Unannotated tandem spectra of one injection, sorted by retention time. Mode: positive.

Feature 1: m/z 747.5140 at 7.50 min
(577.5231 4), (576.5066 34), (575.5055 100), (337.2710 9), (313.2718 10), (263.2410 8), (239.2375 10), (184.0747 5), (109.1019 5)

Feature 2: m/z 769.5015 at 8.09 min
(769.4949 21), (759.5669 5), (758.5663 8), (721.4807 10), (598.4918 10), (597.4845 14), (578.5082 4), (577.5062 7), (576.5098 10), (575.5052 23), (196.0078 4), (195.0017 100), (184.0723 43)

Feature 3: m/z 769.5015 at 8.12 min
(769.4990 24), (758.5646 6), (721.4806 6), (615.5028 4), (598.4825 5), (597.4891 11), (577.5117 5), (576.5074 11), (575.5076 13), (197.0064 5), (195.0034 100), (184.0737 46), (146.9826 5)

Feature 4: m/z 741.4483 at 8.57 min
(741.4447 59), (604.5414 5), (603.5331 23), (601.5099 6), (600.5082 14), (599.5087 34), (575.5001 21), (461.2023 15), (338.2780 19), (337.2738 60), (308.2834 8), (307.2842 14), (306.2798 100), (263.2367 12), (184.0733 31), (164.0037 5)

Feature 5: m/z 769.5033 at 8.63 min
(769.4977 28), (758.5707 4), (721.4774 5), (601.5092 4), (600.5109 3), (599.5076 5), (598.4987 5), (597.4866 16), (577.5092 5), (576.5092 14), (575.5020 19), (338.2767 22), (337.2735 100), (263.2354 3), (196.0061 5), (195.0033 99), (184.0734 36), (109.1007 6), (95.0842 5)

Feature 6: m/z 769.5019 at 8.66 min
(769.4973 19), (759.5765 2), (758.5665 5), (735.4886 3), (721.4857 3), (601.5256 3), (600.5174 2), (599.5078 6), (598.4877 4), (597.4882 9), (577.5009 4), (576.5099 5), (575.5021 11), (455.2148 2), (339.2856 4), (338.2753 21), (337.2746 100), (263.2398 3), (195.0024 64), (184.0723 30), (146.9825 2), (95.0817 3), (86.0966 3)

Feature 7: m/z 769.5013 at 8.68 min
(769.4990 17), (759.5773 2), (758.5417 2), (736.4921 3), (735.5006 4), (721.4771 4), (600.5076 2), (599.4952 10), (598.4941 2), (597.4844 8), (577.5087 3), (576.5088 7), (575.5043 12), (338.2765 21), (337.2746 100), (263.2372 3), (196.0048 2), (195.0015 52), (184.0737 31), (109.1006 2)

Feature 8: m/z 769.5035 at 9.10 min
(769.4971 23), (767.5267 5), (766.5338 4), (759.5750 4), (630.5533 12), (629.5449 19), (599.5004 7), (598.4966 6), (597.4879 11), (577.5109 6), (576.5082 12), (575.4968 19), (339.2879 6), (338.2770 11), (337.2740 53), (335.2591 5), (263.2415 4), (195.0020 100), (185.0750 4), (184.0733 46), (164.0074 6)

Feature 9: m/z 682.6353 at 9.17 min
(682.6390 16), (666.6368 7), (665.6277 50), (664.6270 100), (647.6091 8), (646.6081 20), (628.6045 8), (589.5137 6), (456.4015 5), (384.3853 10), (316.2838 9), (299.2749 8), (298.2754 39), (281.2662 8), (280.2647 73), (264.2509 4), (263.2449 15), (262.2526 49), (250.2554 9), (245.2288 5), (147.1172 4), (137.1327 4), (121.0994 4), (109.1021 4)

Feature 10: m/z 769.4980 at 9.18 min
(769.4951 28), (767.5372 6), (758.5595 5), (630.5545 19), (629.5517 35), (625.5190 9), (603.5533 6), (601.5224 9), (600.5083 10), (599.5009 15), (598.4922 7), (597.4861 21), (577.5181 5), (576.5094 10), (575.5060 27), (339.2888 6), (338.2728 11), (337.2721 40), (263.2332 9), (196.0106 6), (195.0024 100), (184.0732 47), (164.0089 5), (146.9792 4), (120.9681 6)

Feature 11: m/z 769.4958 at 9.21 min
(769.5017 34), (767.5351 4), (766.5458 8), (723.4941 4), (631.5472 7), (630.5544 17), (629.5535 27), (625.5156 7), (604.5346 4), (603.5338 7), (601.5209 4), (600.5040 6), (599.5049 6), (598.4944 4), (597.4870 11), (577.5217 4), (576.5036 9), (575.4998 19), (339.2920 5), (337.2767 31), (263.2379 4), (195.0025 100), (184.0715 40), (164.0064 4), (109.0991 4), (95.0863 4)

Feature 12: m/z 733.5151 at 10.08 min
(731.5889 3), (577.5150 11), (576.5081 36), (575.5032 100), (562.4926 2), (498.3775 2), (474.3810 8), (393.2443 3), (339.1619 3), (337.2729 3), (337.1535 2), (313.2726 6), (263.2367 3), (239.2356 6), (195.0025 8), (194.9745 2), (184.0708 2), (155.0141 2), (151.1449 2), (134.9811 2), (95.0862 2)

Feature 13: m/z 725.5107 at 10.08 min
(722.5844 5), (722.4642 8), (664.6248 7), (625.5240 7), (624.5063 9), (601.5112 9), (600.5097 59), (599.5045 100), (575.5099 6), (337.2730 16), (337.1712 11), (319.2595 5), (313.2743 17), (264.2401 9), (263.2378 21), (183.0434 6), (151.1437 5), (147.1180 5), (123.1166 7), (120.9678 6), (109.1038 7)

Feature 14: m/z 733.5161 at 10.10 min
(731.5908 3), (731.4787 2), (578.5245 2), (577.5152 7), (576.5090 38), (575.5032 100), (563.5044 3), (561.4862 2), (474.3796 7), (339.1646 4), (337.1676 4), (313.2765 7), (263.2371 6), (245.2313 3), (239.2375 6), (195.0024 6), (155.0089 6), (151.1491 2), (133.1032 2), (95.0846 3)

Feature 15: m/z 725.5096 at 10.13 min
(722.4798 10), (664.6205 5), (625.5074 8), (624.4991 7), (603.5369 6), (602.5250 7), (601.5093 9), (600.5054 48), (600.3864 5), (599.5032 100), (338.2775 5), (337.2739 25), (337.1650 14), (313.2805 15), (265.2512 5), (263.2368 11), (245.2224 5), (155.0097 5), (137.1362 5), (120.9672 5), (97.1000 5)

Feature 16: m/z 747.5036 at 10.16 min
(745.5563 3), (744.5516 4), (622.4890 5), (621.4870 11), (605.5430 5), (604.5390 7), (603.5335 17), (599.5034 5), (576.5066 11), (575.5053 20), (574.4921 4), (573.4869 4), (562.4935 5), (561.4840 3), (338.2791 4), (337.2751 25), (314.2750 6), (313.2740 33), (263.2396 2), (239.2372 2), (185.0732 4), (184.0730 100), (148.9977 9), (124.9994 4)

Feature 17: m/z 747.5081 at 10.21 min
(747.4982 7), (745.5493 3), (744.5457 5), (711.5070 3), (622.4945 4), (621.4874 12), (605.5470 3), (604.5353 9), (603.5324 16), (599.5114 4), (576.5090 6), (575.5033 23), (575.4518 3), (574.4855 2), (573.4845 5), (561.4877 6), (338.2768 13), (337.2735 41), (314.2773 11), (313.2731 65), (306.2825 2), (263.2327 2), (185.0770 3), (184.0739 100), (148.9969 13), (133.0990 3), (123.1161 2), (109.0988 3), (86.0943 2)

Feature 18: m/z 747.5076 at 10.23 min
(744.5526 5), (712.4996 3), (711.5018 4), (622.4934 2), (621.4888 10), (605.5438 4), (604.5425 8), (603.5341 19), (599.5024 4), (589.5313 2), (576.5100 11), (575.5007 24), (574.4888 2), (573.4903 7), (561.4855 5), (467.2534 2), (338.2776 15), (337.2734 55), (315.2845 4), (314.2764 19), (313.2739 76), (308.2955 2), (263.2372 3), (239.2350 2), (186.0768 2), (185.0772 13), (184.0730 100), (148.9976 14), (123.1143 2), (121.0999 3), (109.1019 4), (95.0844 5), (81.0716 3)

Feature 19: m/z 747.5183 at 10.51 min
(745.4724 20), (744.4542 4), (713.5023 3), (711.4923 6), (664.0422 3), (623.5195 5), (622.5022 3), (621.4791 8), (604.5456 6), (603.5386 11), (601.5179 6), (599.4978 6), (577.5212 8), (576.5042 45), (575.5042 95), (575.3994 3), (561.4806 4), (467.2480 3), (338.2781 25), (337.2730 73), (315.2753 4), (314.2763 16), (313.2738 100), (263.2341 4), (245.2296 5), (239.2406 3), (201.0497 3), (193.1582 3), (184.0721 54), (183.0420 5), (155.0120 7), (148.9989 12), (137.1295 3), (123.1163 5), (109.1021 5), (95.0853 4)

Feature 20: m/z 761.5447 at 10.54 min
(759.5729 3), (758.5638 4), (603.5352 2), (601.5237 6), (577.5085 7), (576.5060 41), (575.5035 100), (337.2758 5), (313.2727 6), (263.2379 7), (239.2357 4), (184.0731 61), (183.0430 8), (123.1175 3), (109.1020 2), (95.0865 3)

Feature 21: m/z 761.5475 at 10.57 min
(759.5691 2), (758.5693 3), (603.5293 2), (601.5194 5), (577.5136 11), (576.5079 43), (575.5044 100), (337.2747 4), (313.2761 4), (263.2400 3), (239.2380 4), (185.0776 3), (184.0727 46), (183.0403 5), (123.1163 2)

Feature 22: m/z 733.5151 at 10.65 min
(590.5276 4), (589.5143 7), (578.5290 2), (577.5154 10), (576.5063 40), (575.5051 100), (561.4940 3), (474.3858 5), (433.2332 6), (393.2455 4), (339.2865 3), (339.1655 5), (338.2802 3), (337.2758 5), (314.2821 3), (313.2711 8), (263.2354 9), (239.2375 5), (155.0091 6), (148.9975 2), (109.0997 3), (99.1154 3), (95.0856 4)

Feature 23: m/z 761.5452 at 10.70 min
(602.5184 3), (601.5174 4), (577.5102 7), (576.5076 36), (575.5042 100), (337.2755 4), (313.2751 4), (263.2367 5), (239.2377 4), (184.0729 23), (183.0404 5), (95.0862 2)

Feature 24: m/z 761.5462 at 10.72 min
(758.5710 3), (603.5323 2), (602.5157 2), (601.5159 5), (589.5186 2), (577.5132 6), (576.5064 42), (575.5038 100), (575.4024 2), (337.2726 5), (313.2756 6), (263.2367 4), (239.2369 6), (184.0736 23), (183.0429 7), (109.1001 3), (95.0864 3), (81.0699 2)

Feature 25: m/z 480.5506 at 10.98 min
(480.5500 100), (478.5346 3)

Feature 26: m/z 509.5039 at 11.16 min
(507.5369 16), (507.3268 4), (506.5300 19), (466.4966 3), (310.3089 5), (300.3056 3), (299.3060 16), (284.2901 3), (283.2819 25), (282.2808 93), (281.2946 13), (272.2776 5), (271.2732 9), (255.2510 17), (254.2478 100), (253.2657 12), (226.2170 7)

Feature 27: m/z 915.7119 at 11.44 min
(915.7059 100), (745.4795 2), (637.4719 2), (636.4687 5), (635.4670 8), (621.4868 1), (614.4929 2), (318.2097 4), (317.2099 16), (317.1548 1)

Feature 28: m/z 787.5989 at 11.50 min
(787.6018 73), (786.0574 3), (785.5561 6), (784.5718 4), (740.4359 3), (625.5659 3), (624.5551 8), (623.5535 14), (601.5176 5), (575.5074 3), (205.0490 5), (188.0376 8), (187.0368 100), (184.0753 4)

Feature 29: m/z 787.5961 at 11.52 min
(787.6008 65), (786.0187 3), (785.5869 3), (784.5839 2), (624.5579 8), (623.5475 12), (575.5001 3), (205.0454 13), (188.0391 12), (187.0368 100), (184.0748 3)

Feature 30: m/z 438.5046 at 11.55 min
(438.5021 100), (438.4394 4)

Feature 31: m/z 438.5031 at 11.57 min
(438.5035 100)

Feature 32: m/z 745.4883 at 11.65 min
(745.4775 100), (743.4608 25), (742.4371 4), (623.5107 9), (601.5162 8), (576.5020 9), (575.5066 19), (552.5086 8), (551.5046 25), (489.2394 7), (467.2393 4), (463.2245 4), (461.2011 5), (325.2149 6), (313.2665 4), (195.0036 81), (148.9955 17), (95.0849 5)

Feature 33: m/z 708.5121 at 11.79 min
(708.5139 3), (665.4583 10), (664.4553 40), (663.4539 81), (609.3983 8), (608.3950 41), (607.3906 100), (553.3361 5), (552.3315 28), (551.3270 81), (497.2668 4), (496.2711 20), (495.2650 60), (440.2077 3), (439.2010 7)

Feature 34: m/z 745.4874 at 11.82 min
(745.4794 100), (743.4603 26), (742.4395 9), (623.4936 12), (577.5231 6), (576.4985 8), (575.5009 16), (552.5051 6), (551.5008 18), (489.2305 8), (467.2495 9), (463.2166 9), (462.2097 7), (461.2031 6), (337.2640 5), (325.2126 6), (301.2104 6), (195.0026 88), (184.0746 8), (170.9785 7), (148.9967 14)

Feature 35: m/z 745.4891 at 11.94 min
(745.4794 100), (743.4621 21), (742.4478 5), (623.5052 5), (601.5146 6), (575.4946 8), (573.4861 5), (552.5137 7), (551.5006 24), (489.2431 8), (467.2518 5), (461.2030 10), (443.2522 5), (325.2113 5), (301.2100 4), (195.0017 76), (148.9951 7)

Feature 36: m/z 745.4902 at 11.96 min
(743.4595 33), (742.4412 10), (628.5331 5), (623.4966 10), (576.5062 8), (575.5081 11), (552.5063 9), (551.5027 17), (489.2379 7), (467.2535 13), (463.2203 5), (461.2058 6), (325.2140 6), (239.2360 6), (196.0128 8), (195.0015 100), (170.9807 6), (148.9961 24)

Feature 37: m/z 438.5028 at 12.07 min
(438.5060 100)

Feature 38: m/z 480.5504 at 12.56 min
(480.5487 100), (478.5329 4)

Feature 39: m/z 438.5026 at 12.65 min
(438.5036 100), (437.2558 6)

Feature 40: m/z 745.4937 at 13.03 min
(743.4619 33), (742.4487 11), (649.5269 3), (623.4937 4), (621.4687 4), (601.5077 3), (577.5162 3), (575.5034 4), (573.4886 7), (552.5073 10), (551.5022 19), (490.2509 3), (489.2362 9), (467.2548 7), (465.2299 3), (463.2099 7), (462.2052 4), (461.2063 15), (313.2577 4), (301.2114 5), (239.2348 4), (196.0089 3), (195.0022 100), (176.9912 5), (148.9971 9)

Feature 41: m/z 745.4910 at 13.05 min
(745.4806 82), (743.4609 23), (742.4479 10), (727.8157 2), (649.5128 3), (627.5370 4), (623.5037 3), (601.5166 4), (599.5043 3), (577.5141 4), (575.4980 3), (574.4882 4), (573.4830 5), (553.5090 3), (552.5126 11), (551.5005 23), (490.2401 3), (489.2396 4), (467.2591 5), (466.2397 2), (465.2356 4), (463.2246 5), (462.2022 2), (461.2059 9), (365.1009 2), (325.2099 2), (301.2119 3), (239.2350 4), (196.0069 4), (195.0025 100), (176.9942 3), (170.9768 3), (148.9979 7), (142.9479 3), (123.1160 2)

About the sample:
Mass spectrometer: maXis
This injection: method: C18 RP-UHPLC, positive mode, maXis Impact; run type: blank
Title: GFOP - Food - Plate8 normalLQ
MassIVE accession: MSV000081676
